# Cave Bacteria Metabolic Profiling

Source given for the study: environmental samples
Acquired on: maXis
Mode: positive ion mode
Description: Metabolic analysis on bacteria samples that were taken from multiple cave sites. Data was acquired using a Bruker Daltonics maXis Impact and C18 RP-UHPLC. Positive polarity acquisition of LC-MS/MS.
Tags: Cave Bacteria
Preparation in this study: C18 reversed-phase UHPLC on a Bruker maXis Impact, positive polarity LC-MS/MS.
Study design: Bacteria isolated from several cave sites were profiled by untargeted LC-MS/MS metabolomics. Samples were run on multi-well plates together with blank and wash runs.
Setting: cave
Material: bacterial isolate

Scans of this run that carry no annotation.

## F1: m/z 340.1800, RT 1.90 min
84.0445	39
102.0547	30
110.0711	100
130.0492	44
155.0920	40
181.0621	36
199.0705	53
217.0809	45
227.0663	35
235.0825	32
245.0774	37
266.1237	41
288.1088	32
305.1342	40

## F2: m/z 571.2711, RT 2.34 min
120.0811	13
185.0558	12
187.1070	100
199.1074	15
217.1331	15
226.1181	13
227.1021	20
240.0967	12
245.1278	14
258.1091	15
268.0925	42
286.1032	25
331.1593	18
428.2114	34

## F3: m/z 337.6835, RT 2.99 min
84.0453	12
115.0887	6
130.0520	58
136.0776	53
143.1200	77
147.0786	79
148.0811	7
171.1134	8
227.1053	34
233.1309	65
234.1339	13
244.1325	100
245.1339	7
261.1256	19

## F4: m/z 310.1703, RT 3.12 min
84.0820	26
104.0538	23
120.0822	55
129.1034	34
130.0877	45
147.1142	68
181.0987	8
209.1295	10
217.1358	44
226.1562	21
244.1677	100
245.1313	12
245.1703	14
300.1724	12

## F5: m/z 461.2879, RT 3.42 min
98.0606	9
110.0712	10
126.0557	8
169.1343	24
183.1496	6
195.1138	4
197.1288	14
223.1549	8
229.1548	11
263.1398	100
264.1429	18
360.1923	54
361.1945	14
362.1995	4

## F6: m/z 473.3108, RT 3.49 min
86.0995	33
102.0581	15
118.0895	8
129.1066	11
183.1546	6
185.1699	7
197.1343	19
215.1462	100
216.1495	14
225.1300	6
229.1619	10
231.1775	29
243.1417	71
244.1433	10

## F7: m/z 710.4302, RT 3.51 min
155.0867	21
199.1143	19
209.0989	23
215.1464	100
272.1687	44
280.1736	33
308.1695	23
326.1813	24
385.2556	19
393.2604	22
439.2683	21
478.2798	23
496.2913	19
710.4297	45

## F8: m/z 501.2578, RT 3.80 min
120.0807	12
136.0747	20
155.0816	28
183.0919	24
183.1495	25
184.0755	56
204.1379	11
213.0867	18
217.1327	14
229.0970	100
230.1126	70
233.1278	12
261.1242	15
337.2224	16

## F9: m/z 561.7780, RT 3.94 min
136.0746	100
137.0767	11
183.1454	8
217.1312	53
218.1349	10
230.1116	17
235.1417	43
245.1248	18
263.1367	21
360.1882	9
361.1911	9
430.7142	8
502.2569	10
527.2879	18

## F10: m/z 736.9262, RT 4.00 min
116.0701	11
211.1444	5
213.1229	100
214.1259	17
215.1359	5
217.1304	6
229.1530	11
230.1133	6
233.1300	6
244.1303	6
326.2036	5
360.1880	5
409.2401	5
638.3483	6

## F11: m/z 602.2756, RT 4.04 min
116.0729	20
167.0849	15
215.0889	6
217.1381	100
218.1405	17
243.0843	7
245.1329	33
246.1350	5
257.1001	9
263.1439	13
340.1379	35
341.1412	7
360.1975	16
459.2143	6

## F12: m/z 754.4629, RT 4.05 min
169.1363	14
197.1332	25
211.1479	6
215.1416	8
217.1376	11
229.1592	18
263.1440	29
296.2027	35
326.2138	9
360.1979	100
361.2011	22
367.2761	7
395.2722	19
754.4659	16

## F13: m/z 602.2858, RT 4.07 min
116.0749	23
167.0881	13
215.0928	7
217.1417	100
218.1443	16
243.0879	6
245.1374	37
246.1411	8
257.1037	8
263.1481	13
340.1443	29
341.1471	7
360.2027	16
459.2218	7

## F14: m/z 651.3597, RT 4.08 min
147.0815	24
167.0876	18
183.1555	24
184.1148	14
211.1521	26
212.1105	57
227.1101	17
229.1626	100
230.1214	14
244.1384	95
245.1376	16
309.1615	17
310.2224	12
440.2646	18

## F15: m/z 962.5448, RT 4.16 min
217.1442	27
227.1140	45
245.1391	35
268.1802	20
326.1861	71
471.2443	28
473.2604	22
548.2963	100
549.2994	30
570.3198	32
740.4334	25
792.4313	73
793.4303	40
962.5432	62

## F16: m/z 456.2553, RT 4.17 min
110.0772	20
119.0554	10
120.0859	15
136.0818	100
137.0855	10
183.1591	8
211.1558	5
217.1419	9
229.1649	16
230.1670	5
235.1547	26
236.1577	6
292.1396	19
439.2139	16

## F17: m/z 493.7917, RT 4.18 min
110.0761	25
116.0758	100
120.0868	27
136.0816	91
155.0883	71
183.1574	58
217.1433	69
229.1656	44
235.1552	33
245.1396	61
252.1441	32
337.2383	59
365.2353	31
399.2182	37

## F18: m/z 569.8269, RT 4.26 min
120.0802	40
129.1040	27
183.1485	35
185.1645	34
195.1106	28
211.1437	32
213.1575	27
217.1313	27
229.1546	31
245.1133	100
342.1785	61
360.1865	38
455.2613	49
472.2892	27

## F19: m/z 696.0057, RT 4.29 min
195.1130	36
199.1040	24
217.1310	25
226.1194	34
227.1046	25
229.1523	34
244.1296	29
245.1261	25
325.1827	21
331.1603	39
344.1796	46
395.2302	29
428.2104	100
429.2157	26

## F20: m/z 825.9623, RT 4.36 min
197.1299	22
199.1091	24
227.1033	46
229.1188	22
230.1151	41
296.1983	35
331.1622	27
344.1827	100
345.1841	19
395.2657	26
583.3259	42
626.3558	20
707.4085	23
725.4233	32

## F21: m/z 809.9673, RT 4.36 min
169.1337	3
195.1132	5
197.1296	5
200.1409	8
228.1331	3
229.1546	3
263.1403	48
264.1419	7
308.1979	5
360.1930	100
361.1966	24
409.2465	4
537.3008	4
638.3518	9

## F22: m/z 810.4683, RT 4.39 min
126.0544	7
195.1132	6
197.1284	4
200.1408	10
228.1345	5
263.1400	46
264.1429	8
296.1955	4
308.1992	5
360.1929	100
361.1957	26
537.3043	4
620.3400	3
638.3514	7

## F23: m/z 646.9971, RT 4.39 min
120.0817	58
195.1135	39
216.0979	41
226.1192	51
235.1174	52
266.1255	44
278.1508	30
323.1713	36
331.1607	45
363.1780	48
395.2297	31
419.7222	28
428.2145	100
558.2952	27

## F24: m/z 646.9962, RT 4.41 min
110.0710	46
120.0807	74
155.0909	37
226.1170	75
229.1535	37
235.1186	35
266.1248	57
278.1508	43
296.1631	44
323.1729	44
331.1613	56
363.1761	46
419.7185	35
428.2127	100

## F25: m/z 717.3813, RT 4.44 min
169.1320	50
197.1272	12
245.1117	100
246.1149	16
310.1371	26
342.1787	19
381.2093	33
409.2044	48
410.2067	13
455.2603	17
508.2708	34
509.2730	13
583.3175	38
584.3199	13

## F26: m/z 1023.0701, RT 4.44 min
197.1275	4
226.1153	4
230.1107	4
245.1124	3
263.1357	21
264.1414	4
340.1548	4
360.1880	100
361.1916	28
362.1940	3
453.2405	8
638.3463	4
653.3558	13
654.3602	5

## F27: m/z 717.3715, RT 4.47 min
169.1297	42
183.1464	29
200.1343	37
229.1500	29
230.1087	17
245.1082	100
310.1311	31
342.1723	17
381.2055	30
409.1976	63
455.2523	27
472.2796	18
508.2675	39
583.3099	51

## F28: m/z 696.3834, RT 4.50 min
120.0784	20
167.1166	12
195.1085	16
200.1386	33
211.1409	13
228.1326	15
245.1115	100
246.1129	18
342.1766	22
428.2107	22
455.2619	15
583.3175	26
584.3163	13
638.3459	18

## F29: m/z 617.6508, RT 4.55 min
110.0725	24
120.0801	35
130.0520	17
147.0766	21
155.0910	17
217.1336	16
229.1562	23
235.1189	17
244.1289	100
245.1322	18
266.1253	36
341.1809	73
342.1864	27
363.1775	27

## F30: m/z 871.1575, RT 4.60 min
197.1286	13
199.1077	23
226.1187	18
227.1027	41
229.1183	13
340.1611	31
342.1806	21
344.1807	100
345.1824	16
453.2441	24
455.2637	13
583.3232	41
584.3239	18
653.3599	28

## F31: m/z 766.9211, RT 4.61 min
169.1336	63
227.1021	39
229.1557	21
245.1292	22
310.1399	32
344.1804	76
381.2122	38
409.2081	100
410.2115	22
455.2628	27
508.2748	65
509.2769	23
583.3204	53
584.3266	28

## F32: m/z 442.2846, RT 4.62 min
110.0714	17
116.0713	12
168.1443	10
171.1482	8
182.1426	7
191.1465	9
197.1292	14
254.2581	14
256.2389	100
257.2413	19
297.2646	7
363.2744	13
381.2862	39
382.2877	8

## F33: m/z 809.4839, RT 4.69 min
120.0824	9
211.1414	14
213.1255	9
217.1340	9
229.1526	17
245.1203	8
296.1987	16
342.1800	10
360.1891	13
376.2233	26
473.2763	100
474.2788	50
573.3327	8
638.3460	11

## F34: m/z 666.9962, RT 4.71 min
120.0802	32
126.0551	27
130.0513	29
147.0766	31
167.1196	27
213.0858	33
229.1591	34
244.1288	100
245.1315	30
252.1422	26
279.1521	28
341.1817	95
363.1785	38
455.2136	30

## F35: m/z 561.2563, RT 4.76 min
129.1021	36
136.0760	36
229.1537	56
359.6562	35
391.6793	35
394.1963	41
430.1898	38
430.6885	40
441.2133	61
441.7186	46
525.2582	69
525.7614	71
526.2629	51
561.2510	100

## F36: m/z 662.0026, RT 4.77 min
110.0731	21
120.0804	24
147.0759	25
227.1026	19
235.1206	20
244.1286	89
245.1308	16
269.1082	27
278.1509	16
279.1569	16
296.1600	21
341.1836	100
395.2261	16
631.3021	16

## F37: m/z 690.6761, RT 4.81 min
120.0809	46
198.1243	29
216.0983	35
226.1203	39
252.1373	29
266.1240	34
269.1082	36
296.1655	29
323.1740	56
331.1617	65
363.1824	34
380.1726	34
428.2143	100
429.2140	33

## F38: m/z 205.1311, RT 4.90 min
85.0720	5
91.0553	6
95.0493	6
98.9766	5
103.0548	45
104.0553	6
105.0699	100
106.0731	24
110.0730	9
114.0329	5
158.0943	5
159.0263	5
170.0786	5
189.0889	5

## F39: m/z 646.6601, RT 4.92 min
110.0724	47
120.0807	78
195.1127	50
212.1385	35
226.1181	68
235.1186	38
266.1238	76
278.1489	39
296.1590	57
323.1710	45
331.1610	60
363.1778	57
405.7177	41
428.2151	100

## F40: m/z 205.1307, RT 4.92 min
77.0441	15
79.0549	9
87.9337	10
101.0599	18
103.0559	16
105.0699	100
106.0733	17
143.0737	11
144.0955	10
159.0136	9
165.1477	11
169.1128	11
188.0706	11
203.0877	10

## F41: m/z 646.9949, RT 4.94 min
110.0717	25
120.0814	39
195.1134	33
226.1184	48
235.1194	36
266.1245	50
331.1590	48
363.1768	41
395.2277	32
419.7196	38
428.2151	100
608.3238	28
616.8302	31
628.2879	29

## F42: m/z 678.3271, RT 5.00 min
155.0936	16
183.1499	50
211.1456	48
226.1198	20
229.1539	14
266.1287	18
278.1494	15
315.1484	27
323.1700	16
325.1295	100
326.1345	27
326.2060	34
353.1233	55
527.2812	18

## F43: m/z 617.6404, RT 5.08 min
110.0702	21
120.0796	47
147.0727	31
235.1151	27
244.1248	100
245.1267	20
266.1215	34
278.1441	26
296.1549	20
341.1762	96
363.1715	35
367.2266	15
395.2228	18
468.2369	16

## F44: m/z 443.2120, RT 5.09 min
110.0686	16
116.0677	22
129.1012	13
172.0949	17
185.0686	10
213.0618	17
245.1255	10
248.1138	10
249.1211	13
266.1246	100
267.1282	25
274.1547	11
277.1743	15
363.1666	11

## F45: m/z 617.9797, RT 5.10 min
110.0699	18
120.0794	43
147.0766	28
235.1167	25
244.1272	100
249.0969	22
266.1232	35
278.1492	23
341.1797	68
342.1791	19
363.1768	48
395.2265	28
419.7154	20
607.8143	19

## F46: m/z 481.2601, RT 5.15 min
101.0619	8
116.0692	11
120.0800	11
124.1126	9
129.1008	14
146.0277	9
172.1049	13
199.1041	16
211.1462	16
235.1175	10
254.0977	8
401.1134	10
479.2466	11
481.2627	100

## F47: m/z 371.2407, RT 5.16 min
84.0796	14
95.0864	8
110.0721	11
178.0646	8
185.0890	9
188.0490	12
218.1656	7
266.1303	8
273.1334	13
301.1263	10
305.0269	10
323.6532	8
369.3037	9
371.2413	100

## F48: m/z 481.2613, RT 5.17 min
110.0720	13
117.0761	10
120.0803	10
129.1044	9
130.0510	11
156.0802	9
172.0990	10
188.1041	9
236.1528	9
254.1013	13
269.1630	13
277.1494	9
284.2761	12
481.2623	100

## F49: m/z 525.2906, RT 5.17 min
110.0716	21
116.0704	13
120.0795	12
129.1007	14
138.0710	13
172.1020	16
211.1388	15
244.0977	14
266.1300	16
382.6958	12
391.1768	14
411.0007	12
467.3550	13
525.2900	100

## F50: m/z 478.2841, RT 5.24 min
84.0830	53
86.0962	81
128.0710	66
130.0637	48
136.0763	61
142.1594	100
151.0915	48
159.0906	71
167.0833	46
171.0758	47
172.0969	80
229.0927	60
250.1216	82
255.2049	59

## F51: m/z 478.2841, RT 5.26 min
86.0987	49
128.0715	88
131.0811	30
142.1598	90
159.0909	100
173.0913	64
201.1020	59
213.1971	41
229.0990	39
238.1807	29
250.1216	36
255.2105	40
256.2103	33
268.1277	41

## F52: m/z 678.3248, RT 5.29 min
116.0699	12
120.0800	9
183.1489	66
211.1451	68
212.1461	10
229.1566	13
258.0526	32
323.1740	10
325.1297	100
326.1318	22
326.2061	28
353.1248	66
354.1297	22
450.1756	21

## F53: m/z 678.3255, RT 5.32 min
116.0706	21
183.1494	85
211.1450	69
229.1549	15
258.0512	30
259.0584	10
278.1508	11
325.1304	100
326.1305	23
326.2052	15
353.1239	47
354.1289	16
419.7238	11
450.1794	15

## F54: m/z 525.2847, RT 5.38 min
110.0710	11
115.9858	10
120.1108	11
129.1038	36
156.1147	9
157.0001	9
158.0844	9
254.0968	11
301.1874	9
353.1428	12
465.5299	10
484.2377	9
523.3148	11
525.2903	100

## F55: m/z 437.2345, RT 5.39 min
110.0662	17
111.9666	14
112.0865	17
129.1011	14
183.1486	15
188.0711	20
202.1093	13
228.0878	14
233.1880	41
234.1954	11
234.2289	12
264.9203	13
364.2459	18
437.2355	100

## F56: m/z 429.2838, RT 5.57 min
84.9604	4
102.0981	4
130.0868	7
155.1255	4
163.1111	4
172.0981	8
212.0877	5
289.1095	6
351.0631	4
364.0794	4
387.2356	12
388.2360	8
402.6890	4
429.2823	100

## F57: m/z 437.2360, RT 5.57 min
116.0695	11
144.0484	9
151.1186	8
158.0756	8
188.0654	9
191.1039	8
221.1068	8
227.1075	10
244.1629	10
280.1855	9
295.2048	8
318.1373	11
435.2975	9
437.2383	100

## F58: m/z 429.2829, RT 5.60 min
59.9407	7
103.0577	9
110.0712	8
120.0829	6
129.0999	7
172.0950	8
215.1422	6
231.1241	8
242.1406	6
267.3102	6
301.0806	8
304.3627	6
387.2330	12
429.2822	100

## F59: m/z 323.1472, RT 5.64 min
84.0813	10
103.0684	12
110.0702	9
139.0843	9
152.0043	9
158.0969	9
166.1434	10
174.1077	10
191.1725	9
207.0508	10
245.1004	9
251.1310	20
252.1343	9
323.1477	100

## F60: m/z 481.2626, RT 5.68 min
120.0804	7
129.1058	10
158.0780	7
159.0793	7
205.1132	7
213.1446	7
230.1249	7
263.1246	8
263.7537	8
264.1477	7
294.2014	8
295.2319	7
334.1757	6
481.2627	100
